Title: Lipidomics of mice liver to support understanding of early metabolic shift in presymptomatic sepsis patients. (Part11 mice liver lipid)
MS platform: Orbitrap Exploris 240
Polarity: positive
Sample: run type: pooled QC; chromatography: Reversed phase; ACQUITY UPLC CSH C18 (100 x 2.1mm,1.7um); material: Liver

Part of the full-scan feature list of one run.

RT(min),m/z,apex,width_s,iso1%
2.40,746.203,4.4e5,4,70
2.41,596.223,2.5e6,5,50
2.41,357.049,7.8e5,4,32
2.41,610.238,6.1e5,3,58
2.41,214.918,4.1e5,40,-
2.41,489.146,3.8e5,4,40
2.41,433.084,3.7e5,4,18
2.41,359.029,3.5e5,5,24
2.42,559.131,3.1e6,4,55
2.42,297.082,2.3e6,5,-
2.42,575.105,2.2e6,4,47
2.42,299.062,1.5e6,5,19
2.42,431.384,5.1e5,4,29
2.42,459.416,4.6e5,4,33
2.42,568.192,4.5e5,4,54
2.42,281.051,4.3e5,5,-
2.42,298.082,4.2e5,6,-
2.42,228.196,3.9e5,4,-
2.49,704.193,1.1e6,5,68
2.50,405.245,2.9e6,5,-
2.50,406.252,2.1e6,3,26
2.53,643.176,4.5e5,5,56
2.55,614.143,2.5e6,5,56
2.55,597.116,1.7e6,4,54
2.55,642.174,6.6e5,5,-
2.58,547.403,3.8e5,5,39
2.59,429.089,4.3e6,4,34
2.59,464.126,3.7e6,4,43
2.59,485.055,1.8e6,4,38
2.63,519.139,1.5e6,5,49
2.63,704.192,7.6e5,5,62
2.63,410.399,6.5e5,5,25
2.63,461.115,3.6e5,5,40
2.64,627.419,1.2e6,5,45
2.67,690.140,3.8e5,4,57
2.76,482.422,3.3e5,5,35
2.78,583.208,9.2e5,5,-
2.78,575.105,5.3e5,5,54
2.79,519.139,1.5e6,5,46
2.79,559.132,7.5e5,5,49
2.79,584.206,5.8e5,5,36
2.79,552.403,5.1e5,5,32
2.85,614.143,1.1e6,3,-
2.90,359.028,5.2e6,5,-
2.90,654.212,5.0e6,5,-
2.90,375.096,3.7e6,5,-
2.91,577.126,4.6e6,5,-
2.91,227.451,3.9e6,6,-
2.91,281.052,3.4e6,5,-
2.92,268.978,4.6e6,5,-
2.92,227.022,4.2e6,5,-
2.92,207.033,3.8e6,6,-
2.92,227.448,3.5e6,6,-
2.92,248.059,3.4e6,7,-
2.92,298.083,3.1e6,5,-
2.93,642.210,4.5e6,8,-
2.93,315.093,2.5e6,6,-
2.94,643.210,3.5e6,6,-
3.00,764.159,1.5e6,3,-
3.00,643.175,6.3e5,5,-
3.01,579.106,1.3e6,4,41
3.01,588.418,6.8e5,3,-
3.01,443.268,4.8e5,3,-
3.01,670.208,3.7e5,3,-
3.02,597.116,8.3e5,5,-
3.02,371.240,5.5e5,4,-
3.02,705.194,4.8e5,3,-
3.02,515.329,4.2e5,3,-
3.02,214.918,3.8e5,7,-
3.03,642.174,1.3e6,5,-
3.03,704.192,6.3e5,3,-
3.03,618.139,5.3e5,4,-
3.04,732.223,4.6e5,3,61
3.04,385.117,3.5e5,3,-
3.08,778.212,5.5e5,5,-
3.08,716.193,4.6e5,4,72
3.09,688.161,2.8e6,5,66
3.09,671.135,2.1e6,3,54
3.09,653.124,6.9e5,5,48
3.10,559.131,4.8e5,4,-
3.11,792.191,6.7e5,3,-
3.11,793.191,5.8e5,3,78
3.11,820.222,5.3e5,3,73
3.12,764.159,2.7e6,3,74
3.12,729.122,5.0e5,3,75
3.13,511.256,1.5e6,5,-
3.13,397.272,6.9e5,5,-
3.13,427.290,5.8e5,5,-
3.13,785.598,5.1e5,3,48
3.13,818.566,4.5e5,3,-
3.13,527.220,4.3e5,5,-
3.14,801.576,5.0e6,4,48
3.14,443.268,3.5e6,5,26
3.14,770.668,2.1e6,5,40
3.14,763.565,1.9e6,5,47
3.14,741.640,1.9e6,4,-
3.14,769.574,1.7e6,4,35
3.14,739.605,1.7e6,4,47
3.14,746.595,1.6e6,5,-
3.14,359.316,1.6e6,3,27
3.14,741.581,1.3e6,4,43
3.14,341.305,9.3e5,4,32
3.14,791.547,8.8e5,4,37
3.14,853.538,6.6e5,4,57
3.14,768.577,3.8e5,3,-
3.14,236.168,3.7e5,4,-
3.14,768.651,3.6e5,3,-
3.14,762.569,3.6e5,3,-
3.14,770.535,3.4e5,3,-
3.15,464.162,9.0e5,4,38
3.15,371.240,8.6e5,5,20
3.15,769.671,5.2e5,5,-
3.15,580.105,5.1e5,9,-
3.15,429.279,4.4e5,5,32
3.15,501.227,3.8e5,6,-
3.15,331.248,3.5e5,5,-
3.16,798.699,1.4e6,6,49
3.16,690.141,9.3e5,3,-
3.16,373.081,7.7e5,3,28
3.16,357.049,7.1e5,4,34
3.16,448.100,7.1e5,3,-
3.16,691.137,6.9e5,3,-
3.16,692.138,6.0e5,3,39
3.16,784.684,4.7e5,5,52
3.16,512.259,4.6e5,5,-
3.19,656.191,7.1e5,4,53
3.19,480.405,5.0e5,3,-
3.20,642.174,2.7e6,4,60
3.20,597.116,1.7e6,7,52
3.20,581.105,4.8e5,7,-
3.20,635.073,3.4e5,3,-
3.21,579.105,1.1e6,7,-
3.21,651.124,4.1e5,3,-
3.21,468.390,3.3e5,26,-
3.22,449.116,4.8e6,3,29
3.22,203.086,1.3e6,5,-
3.22,543.133,1.0e6,3,-
3.22,536.219,6.5e5,3,-
3.22,527.160,4.7e5,3,-
3.22,227.450,3.3e5,5,-
3.23,564.251,2.3e6,3,48
3.23,359.029,1.3e6,4,24
3.23,224.128,9.0e5,42,-
3.23,523.096,7.0e5,3,-
3.23,462.147,6.8e5,3,-
3.23,281.053,5.1e5,7,-
3.23,652.102,4.5e5,3,-
3.23,548.220,3.9e5,3,-
3.23,341.018,3.8e5,4,-
3.24,658.203,2.4e6,3,55
3.24,632.171,2.0e6,3,-
3.24,686.235,1.4e6,3,54
3.24,635.127,1.3e6,3,-
3.24,413.267,7.9e5,4,-
3.24,599.222,4.1e5,5,61
3.25,537.149,3.6e6,4,-
3.25,391.285,1.8e6,3,26
3.25,539.147,1.1e6,4,-
3.25,464.374,9.8e5,3,41
3.25,637.128,7.1e5,3,-
3.25,436.342,7.1e5,3,-
3.25,622.103,5.1e5,3,-
3.26,575.105,4.2e6,4,49
3.26,596.223,2.9e6,4,47
3.26,415.037,2.5e6,4,45
3.26,621.102,7.7e5,4,-
3.26,536.165,6.2e5,4,-
3.26,581.193,5.2e5,3,-
3.26,579.197,4.5e5,3,-
3.26,835.276,3.4e5,3,-
3.27,507.103,5.3e6,3,43
3.27,778.211,4.6e6,3,74
3.27,431.068,2.1e6,5,32
3.27,505.086,9.4e5,4,-
3.27,506.085,5.5e5,3,-
3.27,489.056,4.2e5,3,-
3.28,658.226,3.9e6,3,43
3.28,633.150,2.2e6,5,50
3.28,649.124,1.7e6,5,53
3.28,684.258,1.1e6,4,68
3.28,614.169,1.0e6,4,52
3.28,764.159,8.9e5,4,-
3.28,552.161,8.0e5,3,-
3.28,642.211,7.6e5,3,48
3.28,553.161,5.1e5,3,-
3.28,241.074,5.0e5,3,-
3.28,806.244,3.7e5,4,-
3.28,673.242,3.6e5,5,-
3.29,688.161,2.1e6,7,70
3.29,765.160,7.9e5,4,74
3.29,653.125,5.3e5,17,46
3.29,671.135,4.0e5,3,60
3.29,792.191,3.5e5,3,57
3.32,393.298,3.1e6,3,22
3.32,416.374,1.7e6,4,27
3.32,444.405,1.5e6,3,28
3.32,259.190,1.3e6,3,-
3.32,430.389,7.4e5,4,30
3.32,409.272,7.0e5,3,28
3.34,594.159,2.4e6,4,59
